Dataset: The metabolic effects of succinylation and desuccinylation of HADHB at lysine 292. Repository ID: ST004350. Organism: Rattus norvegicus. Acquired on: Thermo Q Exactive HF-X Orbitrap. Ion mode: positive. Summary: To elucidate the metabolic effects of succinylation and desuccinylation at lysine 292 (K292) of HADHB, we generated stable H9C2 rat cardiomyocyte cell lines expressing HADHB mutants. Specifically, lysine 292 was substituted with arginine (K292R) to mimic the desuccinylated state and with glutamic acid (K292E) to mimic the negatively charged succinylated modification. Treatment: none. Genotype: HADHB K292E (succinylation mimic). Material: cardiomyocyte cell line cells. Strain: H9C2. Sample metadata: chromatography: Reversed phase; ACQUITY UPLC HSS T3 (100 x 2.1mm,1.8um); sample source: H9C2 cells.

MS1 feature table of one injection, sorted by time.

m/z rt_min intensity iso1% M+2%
319.1326 3.66 2.9e6 - -
155.1068 3.66 2.4e6 - -
209.1158 3.66 1.8e6 - -
644.6290 3.66 1.2e6 - -
303.1745 3.66 1.0e6 - -
125.0600 3.66 9.6e5 - -
612.1816 3.66 8.0e5 - -
127.1117 3.68 1.9e6 - -
644.3392 3.68 1.1e6 - -
706.0830 3.68 7.7e5 - -
223.0954 3.68 7.4e5 - -
809.4262 3.69 2.2e6 - -
163.0865 3.69 1.5e6 - -
809.6219 3.69 1.2e6 - -
253.1053 3.69 1.2e6 - -
644.4875 3.69 9.7e5 - -
644.7771 3.69 9.4e5 - -
145.1222 3.69 8.1e5 - -
498.7546 3.69 7.7e5 - -
173.1171 3.69 7.2e5 - -
503.1964 3.70 2.0e6 - -
252.1009 3.70 1.8e6 - -
139.0757 3.70 1.4e6 - -
652.4119 3.70 1.0e6 - -
95.0608 3.70 7.9e5 - -
172.1333 3.71 5.3e6 10 -
194.1169 3.71 3.1e6 - -
153.0547 3.71 2.4e6 - -
809.2270 3.71 1.4e6 - -
642.8414 3.71 1.4e6 72 -
301.1866 3.71 1.3e6 - -
182.1907 3.71 1.2e6 - -
313.1618 3.71 1.2e6 - -
835.2513 3.73 1.6e6 - -
345.1201 3.73 1.3e6 - -
502.1308 3.73 9.2e5 - -
257.1315 3.74 1.8e6 - -
237.1100 3.74 9.8e5 - -
706.3653 3.74 9.7e5 - -
239.1260 3.74 7.8e5 - -
478.1854 3.75 1.5e6 - -
709.6426 3.75 1.0e6 - -
604.3078 3.76 3.6e6 44 -
604.0599 3.76 2.7e6 108 -
271.1157 3.76 1.7e6 - -
460.3128 3.76 1.2e6 - -
230.0853 3.76 9.2e5 - -
251.0472 3.76 8.5e5 - -
805.7403 3.76 8.1e5 - -
243.1204 3.76 7.0e5 - -
805.1759 3.78 6.8e5 - -
636.6044 3.79 1.9e6 46 -
636.3548 3.79 1.5e6 122 -
440.1476 3.79 1.0e6 - -
515.1714 3.79 8.2e5 - -
737.0796 3.80 4.1e6 117 -
136.0757 3.80 1.9e6 - -
540.1602 3.80 1.5e6 - -
456.1797 3.80 6.8e5 - -
537.1657 3.80 6.8e5 - -
490.8505 3.82 1.2e6 - -
89.0795 3.82 7.5e5 - -
254.9922 3.82 6.9e5 - -
169.0857 3.83 3.4e6 - -
618.0704 3.83 1.8e6 - -
83.0664 3.83 1.0e6 - -
109.0654 3.84 3.9e6 - -
111.0441 3.84 1.3e6 - -
377.1441 3.84 1.3e6 - -
207.0999 3.84 1.1e6 - -
178.0863 3.84 8.1e5 - -
249.1092 3.84 7.5e5 - -
290.1428 3.85 5.1e6 13 -
114.0172 3.85 6.9e5 - -
120.0256 3.85 6.7e5 - -
123.0809 3.87 8.1e6 9 -
221.1152 3.87 3.6e6 - -
216.1597 3.87 1.3e6 - -
339.0960 3.87 1.3e6 - -
276.1133 3.87 1.2e6 - -
200.1280 3.87 8.2e5 - -
690.9527 3.87 8.2e5 - -
386.2739 3.87 7.2e5 - -
165.0912 3.88 4.5e6 - -
183.1017 3.88 3.7e6 - -
205.0842 3.88 3.6e6 - -
156.1385 3.88 8.1e5 - -
202.1436 3.89 1.5e6 - -
153.0913 3.90 5.6e6 - -
171.1016 3.90 3.8e6 - -
188.1280 3.90 3.6e6 - -
208.1696 3.90 1.5e6 - -
184.1333 3.90 1.3e6 - -
618.4488 3.90 8.5e5 - -
410.1373 3.90 7.5e5 - -
193.0838 3.92 3.1e6 - -
251.1862 3.92 1.5e6 - -
242.1752 3.92 9.8e5 - -
552.2860 3.92 6.8e5 - -
326.1055 3.93 4.2e6 17 -
273.1675 3.93 2.8e6 - -
145.0649 3.93 1.2e6 - -
271.1517 3.93 9.3e5 - -
882.3216 3.93 8.0e5 - -
621.8218 3.94 1.6e6 - -
147.0308 3.94 8.6e5 - -
164.0668 3.94 7.7e5 - -
95.0689 3.94 6.7e5 - -
331.1093 3.95 5.9e6 - -
125.0961 3.95 3.1e6 - -
881.6587 3.95 2.6e6 - -
174.0587 3.95 1.9e6 - -
490.7095 3.95 1.6e6 - -
128.0530 3.95 1.4e6 - -
77.2800 3.95 1.2e6 - -
560.2289 3.95 8.5e5 - -
131.0856 3.97 4.9e6 - -
532.1434 3.97 2.5e6 - -
552.5060 3.97 1.3e6 - -
263.1219 3.97 1.2e6 - -
572.3221 3.97 1.2e6 - -
352.1299 3.97 1.2e6 - -
396.1473 3.97 1.1e6 - -
213.1474 3.97 9.1e5 - -
397.1800 3.97 7.6e5 - -
434.1959 3.98 3.2e6 - -
281.0957 3.98 2.5e6 - -
172.0424 3.98 1.8e6 - -
669.3358 3.98 1.5e6 89 -
360.2018 3.98 1.0e6 - -
151.0757 3.98 8.7e5 - -
112.0839 3.98 8.4e5 - -
111.5413 3.98 7.0e5 - -
299.1492 3.99 3.2e6 - -
135.0809 3.99 2.7e6 - -
549.2904 3.99 1.5e6 - -
430.3012 3.99 1.0e6 - -
83.0862 3.99 8.5e5 - -
269.1048 3.99 7.7e5 - -
135.0441 3.99 7.5e5 - -
213.1117 3.99 7.3e5 - -
229.1428 4.00 1.5e6 - -
572.4907 4.00 1.5e6 - -
188.1645 4.00 1.4e6 - -
187.0841 4.00 1.4e6 - -
299.1102 4.00 9.4e5 - -
591.2697 4.00 8.6e5 - -
83.0668 4.00 8.5e5 - -
129.0547 4.00 8.1e5 - -
170.1541 4.00 7.9e5 - -
271.1154 4.02 2.6e6 - -
85.0654 4.02 8.5e5 - -
266.1598 4.02 7.8e5 - -
315.1101 4.03 7.4e6 18 -
239.0895 4.03 7.2e6 - -
217.1065 4.03 6.5e6 12 -
211.1333 4.03 4.7e6 - -
246.1703 4.03 2.4e6 - -
234.1338 4.03 1.5e6 - -
147.1176 4.03 9.9e5 - -
253.1419 4.03 9.9e5 - -
83.0499 4.03 7.2e5 - -
251.1261 4.04 4.4e6 - -
690.3401 4.04 1.3e6 - -
572.6598 4.04 1.1e6 - -
357.1119 4.04 1.1e6 - -
236.0777 4.04 1.0e6 - -
225.1107 4.04 9.7e5 - -
114.0737 4.04 7.7e5 - -
883.3914 4.05 2.6e6 - -
604.2180 4.05 2.1e6 - -
321.1308 4.05 1.9e6 - -
621.8206 4.05 1.3e6 - -
234.1488 4.05 1.3e6 - -
317.1891 4.07 3.2e6 - -
611.1828 4.07 9.9e5 - -
155.0704 4.07 7.8e5 - -
242.1544 4.08 2.0e6 - -
610.1863 4.08 1.5e6 - -
474.3280 4.08 1.2e6 - -
295.1516 4.08 8.9e5 - -
201.0068 4.09 1.4e6 - -
244.1909 4.09 6.9e5 - -
84.0812 4.10 7.0e6 - -
234.9990 4.10 5.3e6 - -
793.4950 4.10 2.7e6 - -
287.1131 4.10 2.3e6 - -
174.1856 4.10 1.6e6 - -
177.0119 4.10 1.5e6 - -
208.9924 4.10 1.4e6 - -
778.3932 4.10 1.1e6 - -
239.1632 4.10 7.6e5 - -
621.5718 4.12 2.7e6 - -
881.7169 4.12 2.1e6 - -
209.9919 4.12 1.1e6 - -
193.9741 4.12 8.5e5 - -
149.0453 4.13 6.9e6 - -
549.0474 4.13 4.0e6 - -
167.0554 4.13 3.7e6 - -
247.1113 4.13 2.8e6 - -
